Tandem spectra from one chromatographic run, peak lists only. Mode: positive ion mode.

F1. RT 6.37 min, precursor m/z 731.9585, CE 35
strong (>30%): 89.0598 133.0861 177.1128
medium (5-30%): 87.0442 90.0633 117.0909 199.1259 221.1383 337.2260 628.6119

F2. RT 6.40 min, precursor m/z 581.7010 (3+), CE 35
strong (>30%): 173.4561 173.4652 177.1111 199.1244 221.1370 537.5341
medium (5-30%): 146.0927 152.6667 176.5808 229.1432 265.1629 342.3720 353.2143 587.0897 588.7151 1418.4159 1474.2795 1650.9265

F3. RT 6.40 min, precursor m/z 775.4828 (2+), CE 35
strong (>30%): 133.0852 173.4630 177.1113
medium (5-30%): 137.1714 148.5308 170.1988 188.2299 199.1245 233.9962 238.3051 257.3274 268.6902 314.7950 353.3208 363.6897 390.7170 430.7859 591.9025 635.1534 670.3661 724.7416 769.8488 775.4870

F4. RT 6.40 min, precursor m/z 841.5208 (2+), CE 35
strong (>30%): 147.3480 147.3565 147.3658 147.3746 173.4627 177.1113 221.1370 227.7202 241.8752 298.5294 333.6938 345.9281 392.4280 501.9680 575.0836

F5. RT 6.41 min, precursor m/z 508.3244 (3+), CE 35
strong (>30%): 133.0852 173.4555 173.4650 177.1113 199.1242 221.1374 491.4291
medium (5-30%): 131.0696 137.3527 138.4664 145.3144 150.0833 150.6357 171.8215 223.2509 243.1509 273.8586 408.1138 461.5090 555.9427

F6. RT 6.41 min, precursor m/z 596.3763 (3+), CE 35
strong (>30%): 173.4566 173.4662 177.1115 579.4798
medium (5-30%): 147.0381 155.2328 159.3631 199.1246 221.1375 233.2570 718.6703 1382.6578

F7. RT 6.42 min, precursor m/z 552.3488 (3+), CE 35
strong (>30%): 173.4550 173.4643 177.1113 221.1377 535.4554
medium (5-30%): 145.8794 183.7915 184.8403 199.1246 214.1756 221.6388 224.5170 241.2803 241.3084 267.2679 325.8781 417.7845 445.8911 497.7615 521.6780 756.5333 861.8297 972.8834 1550.8204

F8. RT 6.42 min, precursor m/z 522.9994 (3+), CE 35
strong (>30%): 133.0852 173.4600 177.1114 199.1245 221.1374
medium (5-30%): 154.6182 155.0982 173.4683 187.0803 204.8535 223.9056 229.6517 240.8808 243.1512 265.1636 351.2444 368.6424 372.0187 380.4923 415.2509 693.4980 918.5676

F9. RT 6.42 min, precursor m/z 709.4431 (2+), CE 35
strong (>30%): 133.0852 173.4630
medium (5-30%): 170.9620 177.1113 180.7089 181.0850 196.4437 216.3297 218.0472 220.7099 252.0557 282.7169 319.9185 346.0950 467.8972 502.8224 1407.1066

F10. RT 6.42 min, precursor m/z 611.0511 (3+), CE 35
strong (>30%): 170.8922 173.4634 177.1113 199.1249 210.0030 221.1377 267.2846 292.1997 532.7780 582.3822 617.4605 671.2504 731.4577 786.2557 873.6362 898.2975 959.8344 1150.8722 1557.9440 1600.1655 1646.0698

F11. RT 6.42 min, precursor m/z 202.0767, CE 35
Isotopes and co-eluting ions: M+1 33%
strong (>30%): 202.0767
medium (5-30%): 147.3571 173.4622
weak (<5%): 58.6328 60.5444 80.5133 85.2466 85.6922 101.4547 135.9165 147.3479 147.3665 147.3771 147.3857

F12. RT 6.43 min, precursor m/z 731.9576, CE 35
strong (>30%): 89.0598 133.0863 177.1126
medium (5-30%): 87.0443 131.0705 145.9265 175.0966 182.1203 199.1251 221.1386 256.0620 421.7652

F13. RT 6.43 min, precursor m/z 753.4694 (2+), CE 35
strong (>30%): 133.0852 173.4557 173.4655 177.1113
medium (5-30%): 131.0696 136.0690 149.3466 153.8676 164.7095 168.1387 172.8320 176.2423 190.4098 210.8190 215.1104 223.5783 277.6043 296.6367 304.5734 357.6380 415.7797 428.0644 603.8350 606.9642 904.7202 1080.9625

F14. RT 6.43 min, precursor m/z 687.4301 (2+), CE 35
strong (>30%): 133.0852 173.4595 177.1112 221.1372
medium (5-30%): 141.6534 147.4764 190.8357 191.8832 219.1221 310.3464 376.9018 406.2986 417.8549 530.3323 555.8939 636.4103 642.9570 679.4218 865.4889 1014.8343 1257.4946

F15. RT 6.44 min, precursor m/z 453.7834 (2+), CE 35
strong (>30%): 147.3533 173.4638 291.8049 308.8068 318.7907 336.8012 340.7973 363.7891 381.7994 395.3624 408.7870 426.7979 471.7939 489.8050
medium (5-30%): 144.0543 147.3441 147.3623 147.3645 147.3727 153.5447 239.1480 305.7162 325.8087 404.8139 430.6979 686.2681 700.6123 842.1658

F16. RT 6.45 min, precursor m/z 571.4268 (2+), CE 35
strong (>30%): 133.0852 173.4587 177.1113
medium (5-30%): 134.0884 174.3988 221.1377 342.3454 385.3677 513.7462

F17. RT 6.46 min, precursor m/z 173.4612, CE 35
strong (>30%): 173.4606
medium (5-30%): 55.4741 58.7065 59.3293 62.7772 65.6621 93.7138 96.3461 157.5747 165.9563

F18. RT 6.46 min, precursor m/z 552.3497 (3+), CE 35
strong (>30%): 173.4566 173.4662 177.1112 221.1373 535.4542
medium (5-30%): 152.3654 162.1953 166.1200 184.0721 236.1850 251.8483 258.1273 262.0243 277.2071 301.0850 309.1898 324.0569 537.4363 723.4403 818.4724 960.5895 1220.3329

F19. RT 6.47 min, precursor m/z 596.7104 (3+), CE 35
strong (>30%): 173.4552 173.4647 177.1113 221.1378
medium (5-30%): 164.0776 165.8876 171.0220 183.8771 204.4001 230.4236 263.6092 332.6388 363.7249 393.7904 579.4812 602.7291 1517.6855 1517.9487

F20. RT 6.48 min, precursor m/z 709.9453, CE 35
strong (>30%): 89.0598 133.0862
medium (5-30%): 87.0442 102.0677 159.1118 175.0956 177.1127 221.1386 244.0316 406.2485 462.9633 496.2713 664.4554

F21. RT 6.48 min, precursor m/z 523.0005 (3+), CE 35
strong (>30%): 133.0851 173.4609 177.1113 221.1373
medium (5-30%): 139.0251 143.2048 154.8425 155.0984 199.1236 228.1333 231.8043 233.2895 251.6636 284.7254 323.8933 397.2424 826.2050 938.1531 1112.2157 1561.5732

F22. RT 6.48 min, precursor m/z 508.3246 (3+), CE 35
strong (>30%): 133.0852 177.1114 491.4288
medium (5-30%): 131.7791 134.0897 137.6458 146.0943 147.3361 147.3449 147.3548 147.3640 147.3736 147.3815 155.0981 156.7900 164.1036 173.4603 183.3225 199.1238 221.1376 225.3564 265.1633 464.2627 558.5333 746.7309 1059.7327 1224.4534 1343.8065

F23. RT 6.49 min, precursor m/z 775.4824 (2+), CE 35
strong (>30%): 133.0852 173.4631 177.1115
medium (5-30%): 131.0695 132.6627 143.9485 153.9586 162.1829 173.4538 179.3243 184.1678 199.1248 215.0173 220.8787 221.1376 265.1641 391.2584 413.9553 417.1907 445.3629 459.2779 567.6648 645.4146 767.4667 965.6634 1049.6320 1180.7213 1210.8229

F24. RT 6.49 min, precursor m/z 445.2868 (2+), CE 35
strong (>30%): 133.0852 173.4573 173.4667
medium (5-30%): 93.2544 94.2087 94.3855 97.1315 99.0264 110.1633 110.5082 131.0695 131.2873 133.3348 136.9044 151.2957 169.2737 177.1113 199.1239 325.5959 325.6364 335.0797 389.6252 432.6910 531.8029 617.2117 645.4849

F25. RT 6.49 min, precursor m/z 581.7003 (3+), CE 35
strong (>30%): 147.3558 147.3643 147.3727 173.4618 177.1113 199.1244 221.1372 282.2782 537.5321 683.3668 1571.8126
medium (5-30%): 147.3380 147.3468 147.3813 160.2653 166.6898 181.5782 185.0920 202.2384 207.6364 231.0486 239.4655 250.0070 271.5953 288.0773 853.6667

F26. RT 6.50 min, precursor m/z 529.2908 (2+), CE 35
strong (>30%): 133.0852 147.3405 147.3496 147.3586 147.3690 147.3775 173.4607 176.0164 177.1116 206.6578 240.7973 256.9266 284.0334 322.6212 367.1240 472.2872 480.7991 638.6581 680.0500 695.6079 916.3120 972.2676 995.2047
medium (5-30%): 120.8833 207.4540 230.1346 387.0010 453.9904

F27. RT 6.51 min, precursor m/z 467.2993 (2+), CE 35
strong (>30%): 133.0853 173.4595 177.1113 283.1741
medium (5-30%): 96.8876 106.2041 110.3670 113.8578 113.9184 123.6324 123.8052 123.8838 125.3412 125.7665 126.1743 130.0304 143.0337 177.1198 182.1263 199.1241 239.1492 261.9241 276.0596 342.7764 440.1695 536.2180 687.4594

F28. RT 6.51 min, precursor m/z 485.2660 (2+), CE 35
strong (>30%): 133.0852 173.4571 173.4665 428.2604
medium (5-30%): 101.2370 101.5007 102.6926 108.8449 110.0200 114.7721 128.7926 129.1763 129.6661 171.6443 177.1111 189.1684 393.4069 436.7737 626.7875 631.1790 683.8984 687.1010 708.6832 764.1649 833.0186 884.0146

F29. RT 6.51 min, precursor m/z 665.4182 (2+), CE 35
strong (>30%): 133.0852 173.4594 177.1113 221.1375
medium (5-30%): 117.0903 124.0802 132.4924 134.0882 144.9293 156.9501 208.1807 309.1895 309.4276 350.8025 353.2163 568.8505 577.3646 605.3446 657.4058 960.5934

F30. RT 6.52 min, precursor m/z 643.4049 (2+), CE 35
strong (>30%): 133.0852 177.1115 546.8376 555.3517
medium (5-30%): 147.3423 147.3519 147.3615 147.3718 147.3805 157.0943 173.4633 192.9061 199.1243 221.1375 238.3647 243.1505 257.4933 289.9680 303.2752 309.1896 465.2070 547.3463 555.8518 634.8898 828.5146 903.1578 916.5684 1079.9714

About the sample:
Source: Homo sapiens
Mass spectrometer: Obitrap ID-X Tribrid
Decomposition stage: Fresh
Time: 2-10 days (fresh, pre-placement)
Clinical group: deceased body donor
Material: tibial bone
Method: HILIC, positive ESI, metabolomics
Title: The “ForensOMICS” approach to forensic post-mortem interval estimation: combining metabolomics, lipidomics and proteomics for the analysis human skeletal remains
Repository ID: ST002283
